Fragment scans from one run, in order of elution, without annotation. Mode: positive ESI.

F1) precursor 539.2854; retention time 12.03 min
121.062	12
123.041	19
181.084	20
193.084	15
237.109	13
281.296	21
282.281	100
283.285	20
295.154	13
299.308	18

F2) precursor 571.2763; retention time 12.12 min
123.042	100
137.057	59
181.085	84
183.063	46
195.098	40
197.079	43
237.112	55
255.122	58
311.145	41
329.159	76

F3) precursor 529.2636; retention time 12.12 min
123.042	100
137.058	34
181.084	38
195.099	29
197.079	45
209.078	52
255.120	56
267.122	56
283.115	36
529.265	33

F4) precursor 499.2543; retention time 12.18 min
123.042	100
179.068	33
181.084	95
195.098	51
209.080	42
223.095	36
235.128	40
237.110	55
251.125	35
255.122	46

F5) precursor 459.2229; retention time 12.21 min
123.042	78
137.059	69
179.067	45
181.082	67
183.063	50
197.079	47
209.078	32
255.121	100
269.136	37
457.244	34

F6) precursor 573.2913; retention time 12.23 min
123.042	100
137.058	56
181.085	62
195.099	34
197.078	66
209.079	36
237.111	50
255.121	60
313.164	44
329.159	88

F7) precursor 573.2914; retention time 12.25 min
123.041	100
137.058	59
181.085	88
195.100	42
197.080	39
209.080	37
237.111	37
255.121	56
311.148	31
329.157	91

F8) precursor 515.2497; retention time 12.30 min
123.041	100
137.058	60
181.084	64
195.100	51
197.078	77
209.080	63
237.111	42
255.120	64
267.121	41
295.152	42

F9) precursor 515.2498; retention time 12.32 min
123.042	100
137.057	62
181.083	67
183.063	31
195.100	54
197.078	48
209.079	67
223.096	32
237.111	39
255.123	67

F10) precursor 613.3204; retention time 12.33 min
123.042	71
137.058	53
181.084	71
195.100	47
197.079	55
209.079	59
237.112	43
255.122	58
309.132	43
329.159	100

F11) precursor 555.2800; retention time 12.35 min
123.041	100
137.056	49
181.084	67
193.085	62
197.078	40
209.078	54
223.094	38
237.110	50
295.151	47
553.270	43

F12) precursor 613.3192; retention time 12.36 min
123.042	90
137.058	54
181.083	83
195.099	46
197.078	57
209.080	78
237.110	57
295.152	69
313.163	54
329.157	100

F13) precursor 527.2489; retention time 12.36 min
123.042	100
179.070	47
181.084	68
193.083	35
195.099	38
209.079	76
223.095	51
237.110	47
267.121	56
295.153	36

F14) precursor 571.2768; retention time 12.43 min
123.042	100
137.057	60
179.067	46
181.084	73
183.063	50
197.079	89
209.078	60
255.120	75
267.123	47
329.158	73

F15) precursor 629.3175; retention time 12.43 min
123.042	58
137.057	41
181.084	52
195.099	30
197.079	49
209.079	31
255.122	47
323.147	26
329.159	100
341.160	28

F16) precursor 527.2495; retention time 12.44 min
123.042	84
137.057	38
181.084	72
195.101	48
197.080	48
209.078	100
223.096	56
237.109	40
267.123	72
525.273	43

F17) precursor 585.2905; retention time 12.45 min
123.041	69
137.057	33
181.085	51
195.100	33
209.079	66
223.096	36
255.122	37
295.153	33
329.158	100
341.160	37

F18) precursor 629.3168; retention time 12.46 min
123.041	66
137.057	45
181.084	66
195.100	36
197.078	60
209.079	50
237.111	42
255.123	46
325.162	37
329.158	100

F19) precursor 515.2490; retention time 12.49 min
123.041	100
137.057	63
181.084	57
183.062	42
195.101	54
197.079	69
209.080	61
237.110	37
255.119	58
267.122	42

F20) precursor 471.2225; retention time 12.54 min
123.042	100
181.085	76
193.084	24
197.080	24
209.079	70
223.095	28
255.121	33
267.121	48
281.135	24
471.225	29

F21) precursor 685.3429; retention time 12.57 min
123.042	100
137.058	60
181.084	47
197.080	64
209.080	59
255.121	57
329.159	77
341.159	57
381.190	44
385.186	52

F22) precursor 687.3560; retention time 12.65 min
123.042	65
137.057	42
181.084	41
197.078	44
209.079	49
237.109	36
255.121	56
329.159	100
385.184	42
387.201	33

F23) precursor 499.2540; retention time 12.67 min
123.041	100
137.058	40
181.083	66
195.099	53
209.079	48
235.132	38
237.112	45
251.125	37
255.119	48
499.252	37

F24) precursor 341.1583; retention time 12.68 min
123.042	29
181.084	25
183.063	48
193.084	12
209.078	100
255.120	12
265.104	12
339.139	17
339.179	11
341.158	22

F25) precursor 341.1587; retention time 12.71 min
123.042	20
165.052	12
181.084	20
183.063	54
209.079	100
223.095	10
255.119	19
339.142	26
339.180	15
341.156	35

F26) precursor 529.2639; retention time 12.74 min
123.042	100
137.059	38
181.083	73
195.101	57
197.079	71
209.079	74
223.095	38
255.120	50
267.120	35
283.117	32

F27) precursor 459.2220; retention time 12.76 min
123.042	100
137.058	35
165.053	27
179.067	26
181.084	36
183.062	46
195.100	40
197.079	42
255.121	65
269.137	44

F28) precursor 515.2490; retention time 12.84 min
123.042	100
137.057	43
181.084	85
183.063	38
195.100	51
197.078	57
209.079	52
223.095	46
237.111	41
255.121	70

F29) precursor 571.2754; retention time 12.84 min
123.041	100
137.057	57
181.083	45
197.079	37
209.079	42
237.111	53
251.127	37
255.121	54
313.161	37
329.158	86

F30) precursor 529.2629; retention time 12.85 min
123.042	94
137.058	57
181.083	52
195.100	52
197.079	65
209.079	100
223.095	36
255.122	58
267.119	54
529.263	41

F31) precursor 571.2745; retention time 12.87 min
123.042	100
137.058	51
181.083	85
183.063	55
195.100	70
197.079	78
209.079	79
237.111	68
255.122	65
329.160	94

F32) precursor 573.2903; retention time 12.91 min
123.042	100
137.057	65
181.084	83
195.100	56
197.079	56
209.079	41
237.110	54
255.121	87
295.152	49
329.159	86

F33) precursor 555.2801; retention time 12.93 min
123.041	100
137.057	38
181.085	56
193.084	35
195.100	41
197.080	37
209.079	56
237.111	48
255.122	44
295.151	47

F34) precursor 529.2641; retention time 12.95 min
123.042	100
137.058	44
181.083	58
197.079	46
209.079	79
211.093	35
223.094	31
237.111	35
255.122	41
267.120	52

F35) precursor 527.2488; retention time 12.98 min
123.042	100
137.057	38
181.084	60
193.083	35
197.080	35
209.079	75
223.097	30
237.111	32
267.121	54
525.305	33

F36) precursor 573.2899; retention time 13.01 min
123.041	84
137.057	53
181.084	100
195.099	53
197.077	61
209.078	43
223.095	38
255.120	66
311.147	39
329.157	94

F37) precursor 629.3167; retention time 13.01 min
123.042	54
181.083	46
183.063	38
197.077	39
209.078	55
255.122	52
313.160	38
323.147	39
325.163	34
329.159	100

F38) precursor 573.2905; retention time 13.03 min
123.041	100
137.058	39
181.083	64
195.099	40
197.078	34
209.078	46
237.110	35
255.120	47
267.121	27
329.158	68

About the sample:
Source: Homo sapiens
Acquired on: maXis
This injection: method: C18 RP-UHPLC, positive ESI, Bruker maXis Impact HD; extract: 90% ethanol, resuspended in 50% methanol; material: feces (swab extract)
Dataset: feeding study
Tags: human, fecal, swab wash test
MassIVE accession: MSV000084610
